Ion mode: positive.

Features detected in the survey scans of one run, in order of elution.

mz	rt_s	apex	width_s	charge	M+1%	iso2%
300.986	883	2.6e1	8	-	-	-
245.886	884	1.7e1	6	-	-	-
449.269	884	5.6e1	11	-	-	-
291.619	885	3.4e1	7	-	-	-
969.564	885	2.0e1	5	-	-	-
300.982	885	2.9e1	5	-	-	-
580.219	885	2.5e1	10	1	40	-
508.278	885	2.1e1	4	-	-	-
705.394	885	1.7e1	8	-	-	-
687.142	885	1.6e1	8	-	-	-
691.447	886	6.2e1	9	1	47	-
547.398	886	2.6e1	5	-	-	-
541.394	886	2.5e1	6	-	-	-
494.481	886	2.0e1	8	-	-	-
144.983	886	1.9e1	4	-	-	-
497.313	886	5.7e1	5	-	-	-
811.384	886	2.4e1	6	-	-	-
496.492	886	2.1e1	3	-	-	-
582.241	886	2.1e1	2	-	-	-
467.282	887	7.4e1	21	1	26	-
543.211	887	3.9e1	10	-	-	-
754.503	887	2.3e1	3	-	-	-
142.993	887	2.2e1	6	-	-	-
520.489	887	2.0e1	7	-	-	-
271.093	887	2.4e1	4	-	-	-
530.402	888	5.7e1	5	-	-	-
691.455	888	4.4e1	4	1	66	-
743.434	888	2.6e1	6	-	-	-
594.599	888	1.9e1	3	-	-	-
314.283	888	7.0e1	13	-	-	-
302.984	888	5.1e1	10	-	-	-
527.431	888	4.0e1	4	-	-	-
354.346	888	3.0e1	4	-	-	-
431.231	888	2.9e1	5	-	-	-
540.558	888	2.2e1	4	-	-	-
550.531	888	1.7e1	7	-	-	-
509.424	889	5.4e1	3	-	-	-
874.542	889	3.0e1	4	-	-	-
466.266	889	2.9e1	7	-	-	-
455.227	889	2.8e1	3	-	-	-
417.248	889	1.8e1	6	-	-	-
564.565	889	1.7e1	10	-	-	-
506.483	889	1.6e1	5	-	-	-
578.575	889	1.6e1	4	-	-	-
311.258	889	4.6e1	6	-	-	-
454.235	889	4.5e1	3	-	-	-
536.522	889	2.1e1	5	-	-	-
453.796	889	1.9e1	8	-	-	-
524.510	889	1.8e1	4	-	-	-
313.913	890	2.5e1	7	-	-	-
608.617	890	1.9e1	6	-	-	-
291.621	890	1.9e1	10	-	-	-
304.980	890	2.7e1	7	-	-	-
580.586	890	2.0e1	11	-	-	-
518.484	890	1.7e1	8	-	-	-
466.444	890	1.6e1	6	-	-	-
548.522	891	2.1e1	3	-	-	-
485.294	891	6.4e1	8	-	-	-
300.988	891	2.7e1	3	-	-	-
143.965	892	6.9e1	20	-	-	-
633.414	892	2.6e1	4	-	-	-
101.073	892	2.6e1	10	-	-	-
601.439	892	2.3e1	10	-	-	-
578.557	892	2.0e1	3	-	-	-
480.442	892	1.8e1	5	-	-	-
141.963	893	5.6e1	14	-	-	-
510.506	893	2.4e1	7	-	-	-
520.495	893	2.3e1	4	-	-	-
574.537	893	2.2e1	6	-	-	-
512.526	894	1.9e1	5	-	-	-
239.244	894	1.6e1	5	-	-	-
300.982	894	2.1e1	7	-	-	-
550.549	894	2.0e1	5	-	-	-
633.428	894	2.0e1	8	-	-	-
600.420	895	5.0e1	6	-	-	-
165.995	895	2.9e1	9	-	-	-
536.514	895	1.9e1	4	-	-	-
158.966	895	2.9e1	9	-	-	-
542.217	895	2.6e1	8	-	-	-
524.528	895	1.9e1	4	-	-	-
538.537	895	1.7e1	14	-	-	-
110.020	896	5.2e1	26	-	-	-
617.431	896	4.7e1	7	-	-	-
580.220	896	2.5e1	6	-	-	-
641.145	896	1.8e1	7	-	-	-
182.194	896	1.6e1	4	-	-	-
552.558	897	2.5e1	5	-	-	-
534.519	897	2.1e1	5	-	-	-
154.967	897	1.9e1	5	-	-	-
536.522	898	2.6e1	4	-	-	-
448.268	898	1.8e1	6	-	-	-
658.636	898	1.7e1	5	-	-	-
596.614	898	1.6e1	7	-	-	-
354.344	899	6.3e1	6	-	-	-
562.545	899	2.3e1	10	-	-	-
649.400	899	1.9e1	5	-	-	-
537.202	899	1.7e1	5	-	-	-
534.503	899	3.2e1	4	-	-	-
642.510	899	1.7e1	6	-	-	-
616.426	900	7.3e1	12	-	-	-
